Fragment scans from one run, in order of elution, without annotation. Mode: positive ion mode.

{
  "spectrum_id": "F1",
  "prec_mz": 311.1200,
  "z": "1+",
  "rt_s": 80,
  "m_z": [119.0232,119.0651,124.0745,127.1223,175.0754,240.7695,248.0908,249.1216,265.1169,275.1027,293.0768,293.1137,311.1222],
  "relInt": [66,67,67,70,110,73,105,82,237,118,68,511,1000]
}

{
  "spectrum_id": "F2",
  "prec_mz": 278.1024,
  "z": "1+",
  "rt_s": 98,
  "m_z": [76.0577,89.8643,124.1402,124.9551,125.1024,149.0229,163.0740,183.1145,207.0519,219.0564,221.8078,233.0673,233.0905,233.1281,247.1050,251.0771,251.0978,261.0865,261.1238],
  "relInt": [82,75,97,97,81,103,95,83,161,1000,89,184,89,131,300,130,190,114,482]
}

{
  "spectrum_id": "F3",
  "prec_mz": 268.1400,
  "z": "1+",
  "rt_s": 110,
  "m_z": [53.0708,165.0648,178.0855,204.0642,226.9063,232.0969,250.0699,250.1072,250.1439],
  "relInt": [363,479,730,497,505,471,554,1000,528]
}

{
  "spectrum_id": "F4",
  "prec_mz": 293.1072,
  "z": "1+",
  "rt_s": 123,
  "m_z": [55.9258,131.0342,133.0222,148.9318,152.0163,177.7822,203.0665,213.1617,222.0690,247.1077,252.0775,253.1078,261.0809,262.0880,263.0960,275.1043,275.1403,293.1077],
  "relInt": [16,17,14,16,15,15,14,16,69,40,23,26,18,190,423,93,43,1000]
}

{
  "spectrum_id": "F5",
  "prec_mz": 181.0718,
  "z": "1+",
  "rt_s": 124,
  "m_z": [93.8909,98.0020,107.0851,121.0646,135.0803,135.1167,137.0821,138.0657,139.0756,140.1465,146.0156,152.0643,153.0544,153.0908,154.8210,163.0595,163.0756,163.0867,163.1116,164.0705,181.0732],
  "relInt": [16,18,29,35,58,27,59,61,32,16,16,18,19,18,18,43,22,31,35,29,1000]
}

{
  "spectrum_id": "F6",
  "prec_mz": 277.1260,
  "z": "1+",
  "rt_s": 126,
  "m_z": [53.9512,69.8921,86.9543,115.8582,133.8779,161.0936,201.8589,203.0690,231.0629,231.1109,231.1367,235.1691,243.0556,259.1148],
  "relInt": [20,23,21,21,23,33,23,35,23,60,25,88,24,1000]
}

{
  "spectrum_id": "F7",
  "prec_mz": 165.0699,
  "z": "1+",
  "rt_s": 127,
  "m_z": [64.0823,71.8810,75.0367,93.0696,109.1005,117.8943,119.0852,123.0435,123.0802,137.0596,137.0703,137.0954,147.0803,165.0694],
  "relInt": [11,11,10,12,19,10,24,20,29,33,16,25,20,1000]
}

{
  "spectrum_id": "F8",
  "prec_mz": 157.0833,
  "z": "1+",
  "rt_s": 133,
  "m_z": [76.9684,85.0272,113.0230,115.9633,126.9543,129.0688,133.9492,133.9734,142.0774,144.9649,150.0843,151.8240,151.9593,157.0833],
  "relInt": [19,20,77,25,61,58,22,20,119,50,20,25,43,1000]
}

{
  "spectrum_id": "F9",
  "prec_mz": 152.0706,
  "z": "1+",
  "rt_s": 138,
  "m_z": [71.9111,85.9111,92.0494,96.0445,110.0597,115.9438,121.0551,124.0216,124.0756,134.0599,152.0717],
  "relInt": [17,21,20,19,136,19,20,21,79,45,1000]
}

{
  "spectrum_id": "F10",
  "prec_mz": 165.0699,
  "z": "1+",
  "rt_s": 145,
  "m_z": [51.0108,51.9458,57.0287,66.9745,67.9200,69.0127,69.9482,70.9564,105.0698,109.0648,109.1007,118.8767,119.0853,123.0800,137.0599,137.0960,147.0804,149.8580,165.0695],
  "relInt": [8,9,9,9,9,10,10,9,10,14,14,9,29,31,25,31,25,10,1000]
}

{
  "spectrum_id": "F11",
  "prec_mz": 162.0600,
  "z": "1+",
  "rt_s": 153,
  "m_z": [90.0460,100.8873,105.9711,114.0460,120.0438,133.0282,134.0593,144.8418,147.0679,150.0461,153.9484,156.0562],
  "relInt": [154,91,100,106,89,1000,201,86,98,401,128,238]
}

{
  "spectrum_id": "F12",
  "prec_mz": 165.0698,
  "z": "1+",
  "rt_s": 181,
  "m_z": [91.1224,96.8879,108.0213,119.0484,119.0844,123.0794,137.0586,137.0947,141.0636,147.0791,151.8497,162.1632,165.0695],
  "relInt": [9,8,9,10,24,24,27,16,11,24,11,8,1000]
}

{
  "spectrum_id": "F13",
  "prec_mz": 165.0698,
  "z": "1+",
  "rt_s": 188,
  "m_z": [70.0481,81.0694,93.0700,109.1007,117.9042,119.0852,120.1474,121.0648,121.1012,123.0804,125.8695,136.1548,137.0592,137.0956,147.0802,165.0694],
  "relInt": [9,9,8,15,9,31,8,9,8,23,9,9,24,26,25,1000]
}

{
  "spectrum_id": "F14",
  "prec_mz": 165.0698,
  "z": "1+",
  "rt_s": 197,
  "m_z": [95.0493,105.0697,107.8954,109.0644,119.0854,123.0436,123.0804,137.0598,137.0961,147.0807,165.0695],
  "relInt": [13,13,8,8,26,11,25,21,25,17,1000]
}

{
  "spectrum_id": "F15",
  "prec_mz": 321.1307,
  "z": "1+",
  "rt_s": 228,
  "m_z": [53.9662,158.8251,196.1679,196.9712,207.0522,215.1047,233.0676,235.0950,240.9271,251.0795,277.0917,303.0927,303.1406,305.1464],
  "relInt": [43,55,48,57,80,88,94,48,53,58,98,50,1000,83]
}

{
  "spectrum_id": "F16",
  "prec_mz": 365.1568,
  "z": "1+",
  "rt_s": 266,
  "m_z": [50.9119,92.9149,125.8775,159.0798,163.0267,183.0773,184.8272,207.0524,233.0679,251.0786,276.1179,277.0950,287.0633,301.1092,319.1219,321.1199,324.3184,347.1206,347.1640,365.1564],
  "relInt": [25,30,33,30,30,36,31,45,85,65,43,119,59,53,60,112,36,82,407,1000]
}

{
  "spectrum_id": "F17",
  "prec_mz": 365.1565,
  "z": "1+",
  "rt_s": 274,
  "m_z": [54.9424,56.9382,67.9178,83.9725,161.0584,173.0958,180.9772,186.9253,227.1070,238.2593,255.0983,273.1096,301.1162,315.0987,319.1236,329.1458,333.1873,347.1223,347.1652,349.1638,365.1598],
  "relInt": [34,40,42,39,69,46,46,42,47,46,48,75,46,43,82,49,90,167,561,62,1000]
}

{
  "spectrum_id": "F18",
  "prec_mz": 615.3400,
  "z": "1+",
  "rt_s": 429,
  "m_z": [614.3419,615.3451],
  "relInt": [127,1000]
}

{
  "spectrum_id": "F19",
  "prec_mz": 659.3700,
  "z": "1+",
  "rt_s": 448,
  "m_z": [658.3682,659.3706],
  "relInt": [1000,605]
}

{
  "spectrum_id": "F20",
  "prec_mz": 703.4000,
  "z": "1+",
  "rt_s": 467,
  "m_z": [490.4056,657.3303,703.3974],
  "relInt": [14,15,1000]
}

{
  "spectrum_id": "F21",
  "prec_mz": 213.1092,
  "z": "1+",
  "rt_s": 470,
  "m_z": [60.0449,69.9015,144.8395,153.0882,157.0999,162.9135,171.1159,185.0955,185.1308,195.0792,195.1159,213.1082],
  "relInt": [11,9,8,16,19,9,16,31,21,8,9,1000]
}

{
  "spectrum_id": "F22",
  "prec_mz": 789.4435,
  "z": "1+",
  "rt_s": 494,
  "m_z": [600.8353,789.4438],
  "relInt": [7,1000]
}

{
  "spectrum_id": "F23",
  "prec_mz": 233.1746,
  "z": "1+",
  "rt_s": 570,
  "m_z": [93.9088,117.0533,119.0854,145.1004,159.0788,159.1148,163.1118,173.0580,173.0961,173.1308,177.0894,187.0746,187.1106,188.2068,191.1055,205.0841,205.1568,215.1059,215.1420],
  "relInt": [347,451,383,664,746,661,590,768,414,710,716,768,1000,643,912,426,442,605,574]
}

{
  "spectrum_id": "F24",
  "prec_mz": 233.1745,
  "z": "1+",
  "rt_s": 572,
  "m_z": [58.9447,64.0812,90.0014,109.9296,135.0798,145.1014,149.0225,159.0800,159.1162,173.0958,173.1319,187.0753,187.1116,187.1475,215.0688,215.1442,218.1085],
  "relInt": [345,328,330,324,398,937,340,647,1000,940,752,735,999,383,377,801,663]
}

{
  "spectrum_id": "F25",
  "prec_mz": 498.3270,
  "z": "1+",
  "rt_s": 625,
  "m_z": [176.1958,215.1274,240.1966,252.1281,259.1521,278.2738,280.7784,308.8500,370.3506,450.3915,483.1236],
  "relInt": [61,1000,89,61,176,69,91,71,67,63,73]
}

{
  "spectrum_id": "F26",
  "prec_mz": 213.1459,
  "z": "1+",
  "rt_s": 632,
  "m_z": [61.9829,78.8872,95.9400,101.0905,110.0470,116.9930,118.9587,124.9504,129.0692,157.0006,157.1007,165.7999,167.0865,171.0806,171.1167,185.0959,185.1325,195.0798,195.1171,198.1043,199.0630,213.1461],
  "relInt": [29,32,30,34,30,29,30,28,37,29,105,37,50,56,58,56,49,49,37,49,31,1000]
}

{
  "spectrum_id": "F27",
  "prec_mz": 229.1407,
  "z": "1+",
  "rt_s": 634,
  "m_z": [78.9861,111.0439,112.0039,129.0547,159.0807,169.0014,169.1012,173.0708,173.1325,183.1165,187.0747,201.0911,201.1269,211.1115,214.2411,229.1409],
  "relInt": [12,13,11,40,16,12,18,23,14,18,14,24,23,18,11,1000]
}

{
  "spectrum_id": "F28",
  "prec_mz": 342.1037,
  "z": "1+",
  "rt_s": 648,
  "m_z": [266.9987,268.9782,282.0463,283.0294,284.0256,285.0095,286.9889,292.0296,303.0200,308.0620,324.0930],
  "relInt": [26,133,62,24,79,312,53,22,155,104,1000]
}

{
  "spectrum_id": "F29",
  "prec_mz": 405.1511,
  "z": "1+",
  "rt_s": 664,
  "m_z": [65.9319,70.9620,71.9745,98.9738,119.0232,140.8646,161.0948,241.2398,288.1240,309.1477,319.0769,323.2012,387.1757,405.1479],
  "relInt": [63,52,60,58,66,89,54,57,54,58,140,62,60,1000]
}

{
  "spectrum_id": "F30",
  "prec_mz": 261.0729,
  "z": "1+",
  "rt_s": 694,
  "m_z": [98.0993,99.0431,105.0700,145.8165,149.0954,173.0953,201.0894,203.0691,203.8617,215.1418,219.1367,225.1277,261.0716],
  "relInt": [10,21,9,10,17,18,16,10,9,20,11,10,1000]
}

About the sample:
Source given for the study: environmental samples
Acquired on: Q Exactive
Preparation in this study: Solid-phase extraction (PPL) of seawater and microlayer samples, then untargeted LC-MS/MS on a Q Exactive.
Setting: seaspray mesocosm
Extract: solid-phase extraction (PPL)
Material: sea surface microlayer
Title: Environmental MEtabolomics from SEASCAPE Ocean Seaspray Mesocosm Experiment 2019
